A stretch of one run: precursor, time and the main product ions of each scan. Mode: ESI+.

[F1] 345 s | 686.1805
peak	Ion m/z	Relative (%)
1	686.1815	100
2	668.5465	12
3	506.4959	6
4	445.1155	5
5	429.0869	12
6	373.0838	3
7	371.1012	56
8	355.0708	70
9	341.0190	8
10	297.0840	5
11	281.0508	15
12	267.0003	10
13	250.2508	5
14	223.0627	6
15	207.0335	3
16	184.0730	10

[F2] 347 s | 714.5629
peak	Ion m/z	Relative (%)
1	714.5552	39
2	704.5782	8
3	703.5746	100
4	666.4831	32
5	573.4891	14
6	542.4896	18
7	184.0729	35

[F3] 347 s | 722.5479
peak	Ion m/z	Relative (%)
1	722.5483	100
2	720.2488	1
3	720.2301	1
4	693.5145	1
5	693.0122	6
6	682.4498	3
7	520.5081	6
8	502.4979	6
9	462.7998	1
10	280.2663	1
11	184.0731	2

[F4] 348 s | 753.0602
peak	Ion m/z	Relative (%)
1	743.4614	10
2	726.5576	9
3	725.5552	100
4	704.5805	7
5	703.5743	67
6	666.4802	27
7	619.4728	12
8	542.4868	12
9	184.0728	41

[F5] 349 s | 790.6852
peak	Ion m/z	Relative (%)
1	783.5708	11
2	782.5671	31
3	781.5577	13
4	780.5573	12
5	757.5588	7
6	756.5551	9
7	731.4623	16
8	703.5747	100
9	649.5082	5
10	607.4686	16
11	184.0732	40

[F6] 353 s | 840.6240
peak	Ion m/z	Relative (%)
1	840.6148	24
2	782.5677	100
3	184.0737	11

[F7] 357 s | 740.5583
peak	Ion m/z	Relative (%)
1	740.5515	100
2	681.5004	4
3	599.5032	52
4	557.5100	2
5	184.0728	13

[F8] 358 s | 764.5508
peak	Ion m/z	Relative (%)
1	706.5381	4
2	623.5042	100
3	337.2739	9
4	184.0733	14

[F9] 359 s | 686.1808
peak	Ion m/z	Relative (%)
1	686.1815	71
2	429.0903	10
3	373.0801	6
4	371.1022	92
5	355.0709	100
6	297.0834	9
7	281.0518	22
8	266.9995	15
9	223.0642	10

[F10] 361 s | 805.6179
peak	Ion m/z	Relative (%)
1	805.6143	100
2	782.5690	5
3	746.4843	8
4	732.5526	2
5	622.4902	5
6	621.4818	1
7	600.4974	1
8	184.0735	22

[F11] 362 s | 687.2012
peak	Ion m/z	Relative (%)
1	670.1593	12
2	546.5229	7
3	430.0890	23
4	429.0907	13
5	374.0835	6
6	373.0824	5
7	372.1027	63
8	371.1022	51
9	356.0718	100
10	355.0699	69
11	342.0166	7
12	341.0186	5
13	298.0843	12
14	297.0830	14
15	282.0520	31
16	281.0514	37
17	268.0025	7
18	266.9978	11
19	224.0647	11
20	223.0637	19
21	207.0320	8

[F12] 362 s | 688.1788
peak	Ion m/z	Relative (%)
1	688.1816	100
2	671.1557	4
3	449.0949	2
4	431.0898	9
5	430.0898	3
6	429.0902	4
7	375.0776	3
8	373.0995	24
9	372.1018	10
10	371.1019	17
11	357.0685	37
12	356.0705	16
13	355.0698	28
14	343.0152	2
15	341.0187	2
16	299.0813	4
17	298.0858	3
18	297.0844	6
19	283.0500	10
20	282.0533	6
21	281.0525	13
22	268.9974	3
23	268.0015	2
24	266.9998	4
25	225.0611	4
26	224.0649	2
27	223.0633	8
28	207.0321	3

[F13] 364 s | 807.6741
peak	Ion m/z	Relative (%)
1	804.9955	20
2	185.0751	37
3	184.9609	5
4	184.0726	100
5	125.0000	10
6	86.0981	4

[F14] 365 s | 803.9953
peak	Ion m/z	Relative (%)
1	784.5742	46
2	783.5715	100
3	782.5712	83
4	758.5708	4
5	745.4752	14
6	621.4811	12
7	185.0766	7
8	184.0735	69

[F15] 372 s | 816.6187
peak	Ion m/z	Relative (%)
1	816.6146	27
2	758.5698	100
3	184.0734	13

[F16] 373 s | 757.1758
peak	Ion m/z	Relative (%)
1	576.5152	4
2	185.0766	12
3	184.0728	100

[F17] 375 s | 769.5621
peak	Ion m/z	Relative (%)
1	759.5710	9
2	758.5682	100
3	721.4772	14
4	600.5051	5
5	597.4857	10
6	580.5359	5
7	185.0771	4
8	184.0734	48

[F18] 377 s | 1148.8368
peak	Ion m/z	Relative (%)
1	1148.8307	54
2	808.5876	23
3	784.5892	12
4	781.5490	24
5	780.5557	45
6	759.5739	22
7	758.5687	100
8	693.5551	5
9	184.0759	8

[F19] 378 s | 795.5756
peak	Ion m/z	Relative (%)
1	795.5763	41
2	786.5901	6
3	785.5833	10
4	784.5825	100
5	747.4874	14
6	623.4985	10
7	184.0728	18

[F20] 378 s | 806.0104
peak	Ion m/z	Relative (%)
1	786.5915	58
2	785.5836	100
3	784.5827	79
4	747.5773	4
5	747.4861	43
6	746.4739	4
7	623.4990	31
8	601.5112	6
9	185.0769	5
10	184.0730	99

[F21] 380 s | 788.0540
peak	Ion m/z	Relative (%)
1	788.0652	6
2	785.5809	5
3	186.0768	30
4	185.0758	36
5	184.0730	100

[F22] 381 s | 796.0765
peak	Ion m/z	Relative (%)
1	796.0735	16
2	790.5662	6
3	785.5884	58
4	784.5840	63
5	748.4991	8
6	747.4919	10
7	624.5001	7
8	623.4974	8
9	184.0733	100

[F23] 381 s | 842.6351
peak	Ion m/z	Relative (%)
1	842.6326	29
2	784.5839	100
3	184.0737	12

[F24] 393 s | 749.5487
peak	Ion m/z	Relative (%)
1	731.5203	8
2	608.5101	47
3	509.2845	8
4	508.2839	5
5	386.2778	100
6	385.2738	78
7	365.2646	36
8	364.2617	47
9	279.2675	4

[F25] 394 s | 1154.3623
peak	Ion m/z	Relative (%)
1	1154.3519	100
2	810.5971	6
3	810.5739	4
4	792.5833	4
5	790.5743	10
6	787.5720	5
7	786.5800	12
8	785.6113	4
9	785.5786	7
10	784.6038	4
11	784.5655	7
12	783.5500	5
13	782.5698	65
14	780.6149	4
15	780.5676	8
16	779.5914	5
17	770.6013	7
18	769.5946	15
19	769.5625	8
20	768.5809	36
21	766.5777	14
22	766.5479	6
23	764.5871	4
24	763.5872	7
25	762.5917	21
26	761.5878	40
27	760.5821	60
28	758.5969	4
29	757.6279	7
30	746.6054	10
31	746.5709	12
32	745.5856	42
33	744.6253	13
34	744.5935	26
35	723.5048	5
36	184.0734	14

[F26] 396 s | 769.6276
peak	Ion m/z	Relative (%)
1	762.5894	6
2	761.5883	99
3	760.5845	100
4	628.5380	8
5	185.0762	14
6	184.0733	78

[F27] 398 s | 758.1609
peak	Ion m/z	Relative (%)
1	185.0759	7
2	184.0735	100

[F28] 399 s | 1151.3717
peak	Ion m/z	Relative (%)
1	1151.3612	39
2	783.5698	9
3	782.5654	100
4	761.5872	10
5	760.5851	85
6	723.4935	7
7	184.0728	6

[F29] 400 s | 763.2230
peak	Ion m/z	Relative (%)
1	374.1007	6
2	373.1001	7
3	372.1018	7
4	371.1026	5
5	358.0700	5
6	357.0693	6
7	356.0724	6
8	355.0699	4
9	186.0779	24
10	185.0766	35
11	184.0737	100

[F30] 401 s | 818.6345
peak	Ion m/z	Relative (%)
1	760.5838	100
2	184.0736	38

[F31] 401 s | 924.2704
peak	Ion m/z	Relative (%)
1	924.2663	100
2	889.2314	26
3	651.1456	3
4	519.1379	6
5	503.1060	6
6	445.1199	30
7	429.0887	40
8	415.0367	2
9	371.1015	46
10	355.0702	43
11	341.0178	15
12	297.0828	4
13	281.0516	12
14	266.9993	5
15	223.0633	4
16	221.0843	2

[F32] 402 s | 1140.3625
peak	Ion m/z	Relative (%)
1	786.6136	4
2	786.5911	15
3	782.5752	6
4	770.6084	10
5	762.5742	10
6	761.5963	8
7	760.6060	48
8	760.5729	100
9	750.5519	6
10	184.0731	9

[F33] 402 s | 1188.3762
peak	Ion m/z	Relative (%)
1	1188.3679	100
2	858.5870	3
3	857.6024	5
4	856.5906	18
5	856.5431	4
6	837.6039	2
7	835.5767	3
8	834.6011	26
9	820.6298	4
10	810.6057	5
11	808.5823	24
12	796.6171	3
13	795.6163	9
14	795.5838	3
15	794.5991	6
16	792.6006	3
17	788.6032	5
18	787.6007	15
19	786.6041	13
20	786.5835	5
21	783.5680	9
22	782.5740	38
23	780.5649	6
24	770.6053	12
25	769.5986	8
26	768.5789	7
27	762.5965	4
28	761.5997	4
29	760.6069	6
30	760.5822	23
31	757.6459	2
32	755.6074	4
33	749.4955	3
34	733.6080	4
35	599.4915	2
36	184.0739	10

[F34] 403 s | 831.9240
peak	Ion m/z	Relative (%)
1	812.6039	39
2	811.6025	92
3	810.5999	100
4	808.5728	8
5	786.6263	11
6	786.5986	14
7	773.5132	17
8	772.5680	11
9	748.6078	5
10	744.6021	5
11	649.5146	15
12	185.0771	6
13	184.0725	70

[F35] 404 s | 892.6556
peak	Ion m/z	Relative (%)
1	892.6500	31
2	834.6010	100
3	794.6690	7
4	184.0721	9

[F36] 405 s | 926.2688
peak	Ion m/z	Relative (%)
1	926.2661	100
2	891.2466	3
3	891.2200	13
4	875.1755	1
5	811.6053	9
6	810.6026	8
7	786.5984	3
8	653.1460	1
9	579.1182	2
10	521.1271	1
11	520.1467	1
12	519.1395	2
13	505.1030	3
14	447.1188	3
15	447.1005	1
16	446.1142	3
17	445.1199	4
18	431.0838	7
19	430.0916	4
20	429.0832	8
21	373.0961	5
22	372.1014	3
23	371.1001	10
24	357.0722	7
25	356.0718	5
26	355.0683	12
27	343.0172	4
28	342.0103	1
29	341.0192	4
30	297.0916	1
31	283.0544	2
32	281.0570	2
33	268.0051	1
34	266.9976	2
35	223.0621	2
36	184.0731	2

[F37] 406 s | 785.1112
peak	Ion m/z	Relative (%)
1	782.5706	5
2	185.0754	12
3	184.0735	100

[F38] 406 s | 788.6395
peak	Ion m/z	Relative (%)
1	786.0916	11
2	186.0777	31
3	185.0761	55
4	184.0730	100
5	125.0002	7

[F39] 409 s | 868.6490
peak	Ion m/z	Relative (%)
1	810.5996	100
2	184.0725	10

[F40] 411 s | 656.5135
peak	Ion m/z	Relative (%)
1	654.4166	4
2	639.4949	75
3	639.4391	5
4	639.4146	5
5	621.4861	48
6	621.4191	11
7	591.3745	24
8	579.3317	4
9	361.2755	9
10	359.2599	18
11	339.2883	5
12	337.2754	100
13	335.2575	33
14	309.0450	17
15	287.2353	5
16	285.2204	13
17	281.0170	7
18	269.2233	5
19	267.2124	11
20	203.1801	4
21	201.1639	6

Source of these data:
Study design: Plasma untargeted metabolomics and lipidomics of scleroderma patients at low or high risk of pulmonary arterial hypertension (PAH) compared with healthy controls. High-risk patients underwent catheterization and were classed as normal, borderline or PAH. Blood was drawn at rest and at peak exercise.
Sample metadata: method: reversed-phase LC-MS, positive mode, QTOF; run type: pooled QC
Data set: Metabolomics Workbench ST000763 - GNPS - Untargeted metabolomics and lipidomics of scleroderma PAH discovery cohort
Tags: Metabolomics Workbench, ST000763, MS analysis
